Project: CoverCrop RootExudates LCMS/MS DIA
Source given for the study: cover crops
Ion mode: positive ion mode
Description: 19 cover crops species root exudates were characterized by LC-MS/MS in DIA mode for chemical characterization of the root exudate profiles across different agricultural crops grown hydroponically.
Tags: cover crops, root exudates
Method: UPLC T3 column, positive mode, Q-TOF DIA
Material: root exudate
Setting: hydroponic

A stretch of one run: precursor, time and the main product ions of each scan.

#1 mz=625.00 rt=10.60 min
89.0598	9
133.0865	16
177.1125	8
443.3346	9
473.3451	13
487.3607	10
517.3713	58
518.3749	15
531.3864	8
561.3976	100
562.4006	29
575.4125	7
577.3721	8
605.4238	93
606.4276	29
607.4297	6
619.4389	6
621.3980	9

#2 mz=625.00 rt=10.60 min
89.0601	9
133.0865	17
177.1128	9
443.3347	10
473.3449	6
487.3618	11
517.3719	35
518.3754	9
531.3870	9
561.3981	82
562.4012	24
575.4140	9
577.3728	7
605.4244	100
606.4282	30
607.4304	7
619.4401	7
621.3989	9

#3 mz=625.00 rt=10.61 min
89.0599	11
133.0865	20
177.1124	10
399.3081	6
443.3344	13
467.3731	12
468.2982	6
487.3611	14
517.3716	22
531.3868	13
561.3975	64
562.4008	19
575.4130	12
605.4236	100
606.4274	31
607.4296	6
619.4390	10
621.3986	9

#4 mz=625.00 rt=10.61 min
89.0600	12
133.0867	25
177.1126	13
399.3082	9
443.3348	21
446.2857	9
467.3737	28
468.2982	10
487.3610	20
517.3717	14
531.3871	19
561.3981	52
562.4011	14
575.4141	19
605.4242	100
606.4276	30
619.4398	16
621.3998	11

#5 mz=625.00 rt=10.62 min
89.0603	19
133.0868	37
177.1127	18
279.0949	13
399.3085	17
443.3347	38
446.2851	15
467.3737	69
468.2992	17
468.3775	20
487.3608	40
490.3114	14
531.3872	37
561.3983	43
575.4134	35
605.4243	100
606.4279	31
619.4394	32

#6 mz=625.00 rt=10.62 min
89.0600	16
133.0868	33
177.1125	17
201.0470	16
279.0940	16
399.3087	21
443.3346	49
466.2220	16
467.3740	100
468.3769	29
487.3611	53
531.3871	49
561.3982	25
575.4137	47
590.3829	16
605.4243	59
606.4268	20
619.4399	42

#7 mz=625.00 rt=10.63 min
98.9617	14
133.0867	24
201.0469	18
279.0944	19
399.3078	20
443.3345	44
466.2216	25
467.3732	100
468.3771	28
487.3607	55
517.2911	16
531.3870	49
561.3975	13
575.4130	49
576.4166	14
590.3835	16
605.4240	26
619.4388	47

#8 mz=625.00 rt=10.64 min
98.9616	16
133.0871	22
201.0470	22
279.0941	23
399.3091	23
404.2472	21
443.3341	47
466.2218	47
467.3737	100
468.3776	27
487.3606	64
531.3874	61
575.4131	58
576.4166	16
590.3836	17
605.4242	16
619.4396	49
620.4439	17

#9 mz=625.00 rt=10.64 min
98.9621	23
133.0871	26
201.0469	29
279.0942	29
355.2831	22
399.3086	34
404.2466	43
443.3349	65
466.2207	88
467.3733	100
468.3769	27
487.3603	89
531.3868	90
532.3907	23
575.4131	85
576.4163	25
619.4385	71
620.4435	24

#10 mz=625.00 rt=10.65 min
98.9618	21
133.0867	22
201.0470	27
279.0942	32
322.2716	24
399.3080	26
404.2478	49
443.3349	51
466.2215	100
467.2262	21
467.3737	54
487.3608	73
531.3875	73
575.2846	27
575.4135	74
576.4169	21
619.4397	64
620.4433	20

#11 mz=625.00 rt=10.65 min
98.9615	16
201.0466	23
279.0941	22
322.2710	25
399.3084	20
404.2463	50
443.3350	40
460.2039	20
466.2210	100
467.2248	22
467.3728	27
487.3598	48
531.3867	55
575.2844	31
575.4125	55
576.4160	16
619.4388	49
620.4417	17

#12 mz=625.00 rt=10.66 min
201.0470	20
279.0941	19
311.2537	14
322.2712	21
399.3088	16
404.2466	49
443.3340	30
460.2038	19
466.2211	100
467.2253	20
473.3431	15
487.3600	36
488.2039	14
531.3868	38
533.3491	15
575.2841	39
575.4123	42
619.4381	42
